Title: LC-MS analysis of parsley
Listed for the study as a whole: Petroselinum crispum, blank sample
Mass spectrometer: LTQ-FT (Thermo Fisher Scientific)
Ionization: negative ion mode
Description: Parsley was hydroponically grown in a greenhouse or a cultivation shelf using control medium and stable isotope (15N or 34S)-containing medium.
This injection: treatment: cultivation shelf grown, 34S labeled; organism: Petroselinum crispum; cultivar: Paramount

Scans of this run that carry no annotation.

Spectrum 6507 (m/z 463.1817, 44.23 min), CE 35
> 20 % | 192.9894 299.9814 301.1335
5–20 % | 235.1262 331.1765 337.1610 417.2768 445.2931
≤ 5 % | 175.0018

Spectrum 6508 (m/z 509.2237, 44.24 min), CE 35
> 20 % | 463.3096
5–20 % | 347.4012 491.3193

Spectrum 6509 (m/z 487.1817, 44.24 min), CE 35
> 20 % | 443.0972
5–20 % | 387.2264 401.2479 469.1247
≤ 5 % | 369.2593 429.0788

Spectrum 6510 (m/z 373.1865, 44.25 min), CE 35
> 20 % | 118.8988 143.0887 160.9587 179.0116 249.2160 313.1266 327.1320 329.2521 343.1420 355.2968
5–20 % | 113.0482 130.8731 167.0887 168.0836 193.0671 287.3423 297.0699 315.1694 319.2460 325.3471 328.2553 341.1322 345.2717 358.3659
≤ 5 % | 271.0172 281.3366 331.3505 337.4025

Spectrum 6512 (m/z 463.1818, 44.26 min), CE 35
> 20 % | 193.0598 300.0632 301.0848
5–20 % | 235.0798 331.1808 337.1072 417.3544 445.3545
≤ 5 % | 174.9781 403.2157

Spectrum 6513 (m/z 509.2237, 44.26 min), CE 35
> 20 % | 463.3730

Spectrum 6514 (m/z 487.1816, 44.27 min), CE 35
> 20 % | 443.0946
5–20 % | 387.2148 401.1659 469.2898
≤ 5 % | 427.2999 468.5547

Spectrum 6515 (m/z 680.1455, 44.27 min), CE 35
> 20 % | 503.2875 504.2663 513.1375 563.3427 564.3285 603.3771 636.2267 647.4462 661.3961 662.4034
5–20 % | 425.4308 446.1166 476.2012 532.2269 548.6253 556.2868 558.4107 577.5872 591.4570 600.2097 617.3153 618.2922 619.4200 630.2189 631.1867 648.3637 649.2650 650.2164

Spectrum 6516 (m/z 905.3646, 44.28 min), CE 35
> 20 % | 443.1283 729.5254 818.8033 819.5689 860.5152 861.5112
5–20 % | 369.2142 387.2476 416.5089 487.0873 815.2549 885.6785 886.5555 887.4976
≤ 5 % | 440.3373 453.6984 470.6874 520.3826 521.6089 548.4120 603.4608 615.1651 751.1171 765.6606 785.3250 817.2017 857.7639 872.4693

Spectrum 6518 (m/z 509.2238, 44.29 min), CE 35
> 20 % | 463.2655

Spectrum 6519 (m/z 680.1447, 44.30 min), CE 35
> 20 % | 319.0981 415.2467 486.1891 503.3304 521.3989 562.7962 564.4135 575.2139 586.3998 591.5536 603.2850 635.8527 647.3585 662.2687
5–20 % | 321.3127 378.3390 504.4250 531.5209 543.4265 556.1271 583.9843 585.3336 611.0992 617.6348 618.5317 619.9576 648.3884 665.4853

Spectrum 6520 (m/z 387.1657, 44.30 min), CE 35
> 20 % | 181.0885 225.0529
≤ 5 % | 327.2215

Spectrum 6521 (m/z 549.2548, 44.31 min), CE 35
> 20 % | 373.3073
5–20 % | 369.2042 387.2791 487.3514 489.3444 507.3143 531.5757
≤ 5 % | 327.1355 415.3049 425.2760 469.3347 505.4004 506.2766 540.1330

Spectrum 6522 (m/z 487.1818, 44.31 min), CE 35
> 20 % | 401.2675 443.1195
5–20 % | 387.2318 441.2494 451.1250 469.2394
≤ 5 % | 369.2254 427.3955

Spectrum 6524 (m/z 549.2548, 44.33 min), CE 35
> 20 % | 373.3503 503.4003
5–20 % | 487.4408 489.3744 505.3712 531.3752
≤ 5 % | 507.3154 509.8077

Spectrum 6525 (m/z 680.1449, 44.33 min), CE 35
> 20 % | 408.2787 563.1282 564.2731 635.4059 636.2316 647.3865 661.4912 662.4345
5–20 % | 274.0197 323.4033 387.1573 446.4658 481.3822 502.3223 503.3530 513.2861 517.3340 562.2495 603.4999 618.0145 619.5771 620.4147 629.3764 630.5602 644.4767 648.5719 650.6288 663.5258

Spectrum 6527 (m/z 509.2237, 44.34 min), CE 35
> 20 % | 463.2850 464.3651

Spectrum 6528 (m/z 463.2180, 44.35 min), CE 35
> 20 % | 192.9782 235.0859 299.9971 301.0829 331.2912
5–20 % | 148.9478 160.9353 293.1100 337.1826 417.0950 445.3274
≤ 5 % | 172.9882 174.9655 190.9892 233.0174 403.2887

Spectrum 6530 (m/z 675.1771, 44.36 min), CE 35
> 20 % | 563.4125 595.3828 615.4991 631.3297 643.2353 645.8174 657.4808
5–20 % | 192.9927 246.9210 327.2287 334.9448 375.3679 423.3073 425.1414 447.3180 481.2104 485.4261 513.2704 528.6819 539.7180 552.3536 557.2826 575.3093 587.5396 589.5651 599.3575 614.4427 656.3903

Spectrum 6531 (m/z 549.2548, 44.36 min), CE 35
> 20 % | 503.3006
5–20 % | 373.2512

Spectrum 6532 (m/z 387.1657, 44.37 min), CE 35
> 20 % | 181.0563 225.0532
≤ 5 % | 327.1198

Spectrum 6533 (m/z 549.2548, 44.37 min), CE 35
> 20 % | 373.1428 374.1941 532.3607
5–20 % | 342.1130 385.9989 388.3339 444.1811 462.3915 463.1860 478.4326 504.4684 505.2352 521.3118
≤ 5 % | 174.8412 308.3140 358.1653 381.2708 439.3953 460.3257 490.5367 507.4677 514.2360

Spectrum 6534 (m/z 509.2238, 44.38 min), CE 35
> 20 % | 463.2699 464.3422

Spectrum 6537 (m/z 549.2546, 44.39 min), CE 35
> 20 % | 504.4024
5–20 % | 374.2689 532.4245
≤ 5 % | 506.9117

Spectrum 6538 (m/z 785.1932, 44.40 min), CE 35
> 20 % | 623.2591

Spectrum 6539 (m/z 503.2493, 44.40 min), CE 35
> 20 % | 371.2101 457.2636
5–20 % | 161.0623

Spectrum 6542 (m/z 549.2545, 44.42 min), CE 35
> 20 % | 504.3229
5–20 % | 374.3110 531.8644
≤ 5 % | 508.3875 527.8747 532.5898

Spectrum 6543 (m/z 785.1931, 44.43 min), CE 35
> 20 % | 623.2493

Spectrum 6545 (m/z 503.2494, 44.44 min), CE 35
> 20 % | 371.3308 457.2597
5–20 % | 160.9060

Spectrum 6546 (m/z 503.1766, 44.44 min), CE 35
> 20 % | 371.2303 457.2605
5–20 % | 160.8666 209.2441

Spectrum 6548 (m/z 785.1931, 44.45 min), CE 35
> 20 % | 623.2537

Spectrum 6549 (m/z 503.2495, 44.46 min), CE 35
> 20 % | 371.3186 457.2362
5–20 % | 160.9929

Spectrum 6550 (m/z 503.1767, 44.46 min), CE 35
> 20 % | 371.1985 457.1949
≤ 5 % | 160.9215

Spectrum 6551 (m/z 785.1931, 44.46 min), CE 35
> 20 % | 623.2449 624.2511

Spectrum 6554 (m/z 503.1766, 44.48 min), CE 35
> 20 % | 371.2981 457.2256
≤ 5 % | 160.9761

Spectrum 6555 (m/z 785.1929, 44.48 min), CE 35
> 20 % | 623.2585 624.2343

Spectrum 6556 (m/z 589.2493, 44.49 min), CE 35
> 20 % | 479.3718 493.3087 571.3715
5–20 % | 175.0992 193.0746 337.2377 417.2657 447.1884 529.3187
≤ 5 % | 335.0304 373.2805 413.3444 471.3533 483.3401 509.2628 545.3243

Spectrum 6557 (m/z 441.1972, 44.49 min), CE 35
> 20 % | 281.3390 309.3063 337.1880 339.0505 395.3340 422.4014
5–20 % | 163.0764 237.1490 259.0474 295.1418 316.8991 345.3889 353.1716 354.8840 359.1854 366.9118 380.2922 397.4012 400.1246 405.3139 413.2309 423.2063
≤ 5 % | 379.3123

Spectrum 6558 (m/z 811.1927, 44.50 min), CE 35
> 20 % | 767.2652

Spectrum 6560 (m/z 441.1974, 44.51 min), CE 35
> 20 % | 395.3035

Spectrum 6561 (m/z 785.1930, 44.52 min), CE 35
> 20 % | 623.2668 624.2526

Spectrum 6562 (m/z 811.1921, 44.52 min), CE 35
> 20 % | 767.2813

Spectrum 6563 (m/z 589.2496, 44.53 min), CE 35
> 20 % | 479.3430 493.2451 529.3608 571.4062
5–20 % | 175.1557 251.2934 337.0742 361.2884 417.2300 433.3990 453.2009 509.3791 545.2618 547.3181 549.7969 559.3679 570.6719
≤ 5 % | 269.2364 355.1772 423.3557 426.8452 431.3170 483.4234 489.7304 517.4903 546.3943 553.3071 580.3510

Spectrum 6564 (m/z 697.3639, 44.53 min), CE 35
> 20 % | 521.3481 678.5380 679.5074
5–20 % | 359.2678 503.5120 575.3349 609.4741 617.4779 635.4036 637.4999 649.5505 661.4086 667.5690
≤ 5 % | 299.3411 561.4260 653.2195

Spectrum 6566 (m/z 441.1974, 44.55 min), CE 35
> 20 % | 395.2498

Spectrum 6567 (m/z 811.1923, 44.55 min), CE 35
> 20 % | 767.2593

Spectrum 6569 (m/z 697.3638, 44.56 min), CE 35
> 20 % | 521.4247 678.4313 679.5146
5–20 % | 359.3636 503.4856 575.3865 609.5054 617.5423 635.4382 637.5408 653.3218 667.4756
≤ 5 % | 433.3671 579.3282 634.3925 649.4167 654.2438

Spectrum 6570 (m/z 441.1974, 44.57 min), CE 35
> 20 % | 396.3382
5–20 % | 395.2580

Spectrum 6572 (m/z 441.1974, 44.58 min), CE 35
> 20 % | 395.3393 396.3268
5–20 % | 361.0215
≤ 5 % | 359.1928 428.0692

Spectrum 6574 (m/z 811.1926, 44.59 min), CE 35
> 20 % | 767.3075
5–20 % | 768.2914

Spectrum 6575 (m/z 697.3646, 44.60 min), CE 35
> 20 % | 521.3873 678.6539 679.5564
5–20 % | 359.2101 503.6102 561.3994 575.2589 609.4267 617.5069 637.5914 649.5234 653.2766 661.5828 667.5591
≤ 5 % | 313.3016 565.3659 635.4816 666.0078
